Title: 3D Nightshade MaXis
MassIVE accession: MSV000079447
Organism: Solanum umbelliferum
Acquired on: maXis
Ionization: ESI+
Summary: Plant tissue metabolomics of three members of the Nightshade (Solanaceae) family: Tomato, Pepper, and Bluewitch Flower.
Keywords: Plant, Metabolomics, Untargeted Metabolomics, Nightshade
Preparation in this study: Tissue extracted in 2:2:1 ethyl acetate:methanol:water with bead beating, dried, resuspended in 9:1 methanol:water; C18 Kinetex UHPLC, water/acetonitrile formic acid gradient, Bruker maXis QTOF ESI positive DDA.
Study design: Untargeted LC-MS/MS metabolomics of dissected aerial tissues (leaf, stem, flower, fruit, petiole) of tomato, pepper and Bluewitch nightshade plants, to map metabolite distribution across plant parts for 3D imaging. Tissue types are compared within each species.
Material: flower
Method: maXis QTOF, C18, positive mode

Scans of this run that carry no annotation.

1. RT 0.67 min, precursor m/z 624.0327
351.960 <3.3>
393.971 <4.0>
415.970 <4.2>
455.986 <4.2>
475.995 <3.1>
477.988 <6.9>
540.006 <13.2>
558.015 <6.9>
622.028 <100.0>

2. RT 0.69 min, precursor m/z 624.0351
393.967 <4.3>
455.990 <3.8>
477.987 <6.2>
540.005 <14.1>
558.016 <7.4>
622.029 <100.0>

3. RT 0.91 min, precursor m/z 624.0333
393.970 <6.3>
413.978 <3.3>
455.988 <3.6>
475.992 <4.0>
477.992 <6.8>
540.005 <18.1>
558.014 <5.5>
622.029 <100.0>

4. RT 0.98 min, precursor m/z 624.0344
393.969 <4.3>
475.991 <4.7>
477.990 <6.4>
540.004 <11.7>
541.008 <3.6>
558.016 <3.9>
622.030 <100.0>
624.027 <4.6>

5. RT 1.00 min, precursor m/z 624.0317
393.969 <5.0>
413.978 <6.7>
415.972 <3.4>
455.986 <4.6>
475.992 <4.0>
477.988 <7.4>
540.005 <20.5>
541.007 <3.9>
558.014 <7.1>
622.029 <100.0>

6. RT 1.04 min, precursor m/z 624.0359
393.971 <6.6>
415.973 <3.5>
455.981 <3.6>
475.993 <5.6>
477.989 <6.7>
540.005 <18.4>
558.017 <5.6>
622.029 <100.0>
624.027 <3.1>

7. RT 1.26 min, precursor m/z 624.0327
393.967 <4.1>
477.987 <5.3>
540.005 <14.7>
558.018 <4.6>
622.028 <100.0>

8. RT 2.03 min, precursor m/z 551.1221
145.026 <14.4>
163.039 <100.0>
164.041 <22.8>
218.992 <8.0>
325.054 <6.3>
341.048 <6.9>
393.052 <14.1>
405.069 <8.5>
411.060 <13.7>
429.069 <18.3>

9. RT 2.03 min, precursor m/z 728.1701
163.039 <100.0>
164.042 <13.8>
215.054 <10.4>
377.083 <96.7>
378.088 <10.0>
411.059 <9.2>
429.075 <6.9>
567.099 <6.0>
585.120 <6.2>
586.119 <5.9>

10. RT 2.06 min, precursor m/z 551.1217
135.044 <6.7>
145.028 <10.6>
163.039 <100.0>
164.042 <8.0>
231.017 <4.6>
374.072 <5.7>
393.049 <11.7>
405.067 <7.1>
411.060 <14.5>
429.068 <8.6>

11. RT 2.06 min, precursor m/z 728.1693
163.039 <68.5>
164.042 <10.0>
215.053 <6.0>
359.073 <5.2>
374.074 <6.4>
377.084 <100.0>
378.086 <9.2>
411.058 <6.2>
429.068 <7.0>
585.109 <7.2>

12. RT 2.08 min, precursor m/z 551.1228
145.027 <8.1>
163.038 <100.0>
164.043 <10.0>
231.019 <5.4>
237.005 <6.4>
374.075 <7.0>
387.058 <4.9>
411.060 <10.7>
412.067 <4.3>
429.069 <14.3>

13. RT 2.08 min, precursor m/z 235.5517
117.034 <6.5>
124.990 <9.5>
135.043 <16.6>
145.029 <20.7>
152.985 <9.6>
163.038 <100.0>
167.001 <7.5>
185.011 <6.3>
213.006 <15.2>
231.017 <26.8>

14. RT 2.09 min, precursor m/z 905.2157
145.027 <4.6>
163.039 <100.0>
164.041 <12.9>
374.075 <14.9>
393.049 <4.8>
411.059 <9.8>
429.068 <9.9>
567.100 <5.3>
585.112 <9.4>
747.142 <6.4>

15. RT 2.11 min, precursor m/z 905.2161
117.032 <5.3>
163.039 <100.0>
164.043 <8.9>
374.077 <9.0>
375.082 <5.2>
411.059 <13.8>
429.067 <12.9>
567.099 <9.9>
585.108 <19.4>
747.141 <7.8>

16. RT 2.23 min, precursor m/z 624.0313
393.971 <5.4>
415.970 <3.8>
455.987 <3.8>
475.989 <3.5>
477.990 <7.1>
540.005 <10.9>
541.010 <3.6>
558.013 <3.9>
622.029 <100.0>

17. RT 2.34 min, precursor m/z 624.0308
331.954 <3.1>
393.972 <4.7>
413.975 <3.1>
415.968 <3.9>
475.995 <4.5>
477.988 <7.4>
540.005 <15.4>
558.015 <5.8>
622.029 <100.0>
624.028 <3.6>

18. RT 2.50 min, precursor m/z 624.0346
331.954 <3.4>
393.967 <5.9>
415.973 <3.4>
475.994 <4.7>
477.990 <7.4>
540.004 <17.9>
541.008 <3.9>
558.014 <10.6>
622.029 <100.0>
624.037 <3.3>

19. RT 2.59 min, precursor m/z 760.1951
129.054 <6.4>
201.008 <7.8>
219.018 <6.3>
287.053 <15.5>
303.049 <100.0>
304.052 <36.4>
305.055 <9.0>
331.099 <10.7>
391.099 <10.3>
477.154 <20.8>

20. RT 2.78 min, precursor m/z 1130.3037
219.018 <9.7>
287.054 <100.0>
288.059 <19.0>
289.059 <8.6>
361.022 <7.2>
365.075 <15.4>
615.097 <7.4>
633.112 <13.1>
779.168 <39.5>
780.172 <11.7>

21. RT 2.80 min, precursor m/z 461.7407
157.102 <16.0>
253.194 <31.6>
382.179 <100.0>
382.678 <26.0>
383.181 <17.0>
412.320 <27.3>
430.330 <17.1>
452.736 <90.9>
453.236 <21.1>
461.738 <25.8>

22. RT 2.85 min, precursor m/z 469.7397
127.039 <18.5>
253.194 <24.1>
390.175 <100.0>
390.679 <31.4>
391.183 <74.3>
391.685 <43.8>
460.734 <55.1>
461.234 <36.0>
461.740 <41.5>
462.245 <19.8>

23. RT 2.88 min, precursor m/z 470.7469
161.132 <11.1>
391.184 <100.0>
391.686 <45.3>
392.187 <11.0>
414.334 <9.5>
432.347 <8.1>
461.742 <41.3>
462.243 <24.3>
462.744 <9.3>
470.747 <7.6>

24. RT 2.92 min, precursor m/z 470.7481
127.038 <21.4>
145.049 <16.8>
273.221 <9.2>
391.184 <100.0>
391.686 <35.5>
392.188 <14.8>
414.336 <12.8>
461.741 <46.5>
462.240 <31.9>
470.745 <15.8>

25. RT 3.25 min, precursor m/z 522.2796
127.038 <21.7>
144.065 <36.7>
162.074 <19.0>
230.065 <23.2>
231.069 <11.2>
253.193 <12.3>
288.106 <21.5>
306.118 <13.4>
414.336 <100.0>
415.340 <23.7>

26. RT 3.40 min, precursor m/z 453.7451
129.054 <2.8>
147.065 <2.0>
253.195 <5.1>
382.179 <5.0>
382.681 <2.0>
414.337 <25.4>
415.340 <7.7>
444.738 <3.1>
445.236 <3.8>
453.746 <100.0>

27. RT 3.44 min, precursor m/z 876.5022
129.055 <10.5>
147.065 <7.5>
253.195 <15.4>
255.210 <4.3>
271.205 <4.2>
850.495 <5.1>
868.506 <100.0>
869.508 <51.6>
870.509 <14.5>
872.513 <6.2>

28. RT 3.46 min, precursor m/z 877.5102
114.091 <5.7>
129.055 <10.4>
147.065 <6.2>
253.195 <15.4>
255.211 <6.7>
271.206 <4.7>
850.493 <5.0>
868.505 <100.0>
869.508 <46.6>
870.510 <14.5>

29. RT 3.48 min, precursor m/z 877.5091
114.092 <9.5>
129.053 <14.0>
147.066 <10.5>
147.116 <6.5>
253.195 <22.4>
271.205 <5.3>
866.489 <5.7>
868.505 <100.0>
869.508 <46.4>
870.512 <14.8>

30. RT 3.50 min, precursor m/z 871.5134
114.092 <5.4>
129.055 <11.2>
157.102 <8.3>
253.196 <23.2>
254.199 <6.0>
850.496 <16.1>
851.498 <10.9>
868.509 <100.0>
869.512 <94.5>
871.516 <15.3>
